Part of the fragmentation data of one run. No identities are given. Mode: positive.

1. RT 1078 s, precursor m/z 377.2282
123.0844 11
124.8895 10
165.0937 11
191.1321 11
237.1600 9
249.2619 10
261.1507 11
317.2654 12
319.1122 11
333.2126 9
337.1513 10
359.2419 100
360.1789 39
369.2209 9

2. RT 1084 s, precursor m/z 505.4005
209.0204 13
271.2055 13
283.1402 19
357.1785 24
417.3230 21
431.3089 29
445.2670 13
447.3172 12
471.3436 11
473.3093 13
487.3340 100
488.4424 31
496.7911 80
497.4430 15

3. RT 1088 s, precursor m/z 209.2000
100.1073 9
133.0786 7
136.9772 4
138.8334 19
148.9642 56
151.0403 5
167.0353 44
167.9636 7
177.1357 5
181.2186 9
182.1534 24
191.0445 100
191.9835 9

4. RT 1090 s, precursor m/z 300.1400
88.0008 13
114.1332 13
123.0957 16
151.1133 9
167.9682 9
199.1018 9
212.1551 24
225.1369 12
240.1620 14
265.1405 14
267.0971 11
268.1129 27
282.1222 100
283.1386 85

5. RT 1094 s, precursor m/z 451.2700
95.9383 59
97.9738 59
106.0776 53
109.1010 73
111.1171 100
123.1177 94
148.0089 60
415.4007 70

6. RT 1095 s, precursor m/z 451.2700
150.8342 6
235.2318 6
285.0905 7
363.3928 7
365.0893 8
391.1909 14
393.3644 12
405.3426 6
410.3137 12
415.4070 17
419.4474 9
432.3916 22
433.3707 100
434.3121 16

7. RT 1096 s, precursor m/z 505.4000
208.9668 17
271.0347 13
283.0060 28
357.1887 27
416.9866 21
431.0406 35
445.3244 13
447.3286 15
473.2343 14
487.2990 100
488.3332 26
496.7542 72
497.3748 19
505.4009 20

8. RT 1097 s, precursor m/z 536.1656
147.0659 21
149.0451 31
221.0848 13
223.0640 9
281.0513 100
299.0620 42
326.9661 14
341.0183 17
344.9768 10
359.0287 7
415.0371 46

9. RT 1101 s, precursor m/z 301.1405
139.0441 19
157.1406 20
164.9904 17
197.0750 33
227.1993 31
240.2560 65
241.0291 65
255.1445 23
257.8481 22
259.1506 31
266.2472 25
273.2096 17
283.1683 100
284.1692 26

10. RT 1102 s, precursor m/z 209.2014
113.0313 6
133.0464 5
139.0313 13
148.9863 35
150.9869 12
163.1839 8
167.1277 33
181.1387 8
182.1521 21
191.0937 100
192.2235 8

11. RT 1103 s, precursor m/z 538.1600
147.0658 37
149.0450 52
221.0847 13
281.0512 90
282.0516 39
283.0485 100
299.0618 36
300.0623 19
301.0592 42
328.9631 21
343.0158 18
346.9738 14
416.0373 13
417.0353 74

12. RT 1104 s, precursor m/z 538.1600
280.9944 10
281.9933 5
282.9754 13
505.0190 42
520.0704 6
521.0283 100

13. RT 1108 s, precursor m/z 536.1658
147.0659 22
149.0451 32
221.0847 12
223.0639 8
281.0513 100
299.0620 42
326.9662 15
341.0183 16
344.9769 10
359.0288 6
415.0371 43

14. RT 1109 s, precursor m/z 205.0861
119.0310 7
121.0999 8
135.1161 10
145.0107 12
147.0790 10
159.1163 22
163.1120 25
163.9684 14
173.8319 8
177.0921 8
187.1110 18
187.1474 8
205.0865 100

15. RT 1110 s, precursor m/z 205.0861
104.0737 23
110.9548 6
122.9284 6
133.0036 5
135.1409 13
148.9605 100
159.0781 6
161.1530 6
162.9913 39
163.8588 38
177.1471 17
187.0432 59
195.1109 7

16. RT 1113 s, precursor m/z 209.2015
121.0716 5
123.0280 5
138.9745 24
148.9338 71
150.8776 6
163.0945 5
164.9735 5
166.0512 9
167.0197 42
167.9406 4
177.1887 12
181.0691 6
182.2059 23
190.9987 100

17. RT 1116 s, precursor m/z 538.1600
147.0657 34
149.0450 46
151.0411 15
221.0848 16
281.0510 89
282.0510 41
283.0483 100
299.0613 33
300.0616 16
301.0583 42
343.0163 20
416.0376 13
417.0353 97
505.1038 18

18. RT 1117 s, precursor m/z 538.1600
281.0970 9
283.0394 10
478.3856 10
480.3274 8
505.0851 31
519.3754 11
520.9023 100
521.6594 6

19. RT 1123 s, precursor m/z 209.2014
107.1074 5
113.0834 5
123.1364 5
139.0563 28
149.0882 59
151.1143 6
153.1536 7
163.1758 4
167.1166 42
167.9996 10
181.1708 6
182.2275 22
191.0187 100
192.1215 5

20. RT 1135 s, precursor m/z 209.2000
100.1356 5
139.0600 10
148.9860 56
151.0642 11
152.0878 8
153.1769 7
163.0629 9
165.1715 4
166.1454 9
166.9654 34
167.9435 15
177.0241 11
182.1352 34
191.0574 100

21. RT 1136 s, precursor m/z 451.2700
95.0856 54
97.1013 62
99.0952 35
109.1012 72
111.1172 61
123.1165 54
151.1495 36
180.1024 100
202.2368 36
268.2654 49
285.1624 38
331.2988 45
433.2508 34
441.3662 37

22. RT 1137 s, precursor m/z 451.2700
150.9944 7
179.1234 6
180.1374 8
337.1769 6
363.3209 7
377.3168 7
391.2897 19
393.3977 10
405.1573 7
415.4102 15
419.2806 12
432.4978 14
433.3407 100
434.4033 12

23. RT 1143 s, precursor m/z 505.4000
209.0184 14
271.0096 12
283.0029 26
357.1779 18
417.2675 17
431.1147 28
445.2539 15
447.3248 18
469.4342 13
471.4524 18
487.3558 100
488.3866 20
496.7535 69
497.3769 35

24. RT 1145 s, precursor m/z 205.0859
109.0714 9
121.0806 6
135.1675 14
145.0164 40
148.9408 100
161.1128 5
163.1158 27
163.9498 21
177.2211 7
187.1931 22

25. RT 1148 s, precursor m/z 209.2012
100.1112 12
121.1224 8
125.0684 7
135.1262 9
139.1199 22
149.0088 47
151.1152 22
152.0059 7
163.1518 17
167.1035 30
167.9800 9
177.1353 5
191.0305 100
192.1660 7

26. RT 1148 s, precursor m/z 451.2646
95.0850 63
97.1010 100
109.1014 76
123.0425 36
123.1167 80
151.1501 46
157.0056 36
275.2327 42
292.1135 39
308.1869 37
415.3555 47
440.8088 34

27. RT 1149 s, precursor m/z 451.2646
251.1601 4
263.3031 5
321.3071 6
345.1554 5
363.3261 7
377.3571 10
391.1979 22
393.3353 8
410.2184 10
415.3645 11
419.3891 15
433.2464 100
434.1212 19
434.8134 5

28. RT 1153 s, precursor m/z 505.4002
209.0366 20
265.1432 15
283.1683 35
285.2055 15
297.2158 22
357.2046 32
417.3480 25
431.2003 29
445.3076 22
447.4055 13
487.3779 100
488.3190 24
496.7628 97
497.3806 38

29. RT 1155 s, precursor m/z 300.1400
99.1337 9
114.0408 14
139.0447 8
154.0911 10
161.1281 11
196.1835 11
205.0556 10
208.0862 11
240.2171 32
241.2938 20
254.2060 12
258.0516 8
282.1308 100
283.1076 80

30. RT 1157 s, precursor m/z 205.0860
97.0542 6
104.0853 14
120.8593 6
123.1434 6
134.0326 5
134.9250 23
144.9915 18
149.0539 100
159.0470 4
161.1017 7
163.0034 17
164.0177 60
187.2146 43

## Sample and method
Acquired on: LTQ Velos ETD
Method: LC-MS/MS lipidomics, positive mode
Run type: blank
Dataset: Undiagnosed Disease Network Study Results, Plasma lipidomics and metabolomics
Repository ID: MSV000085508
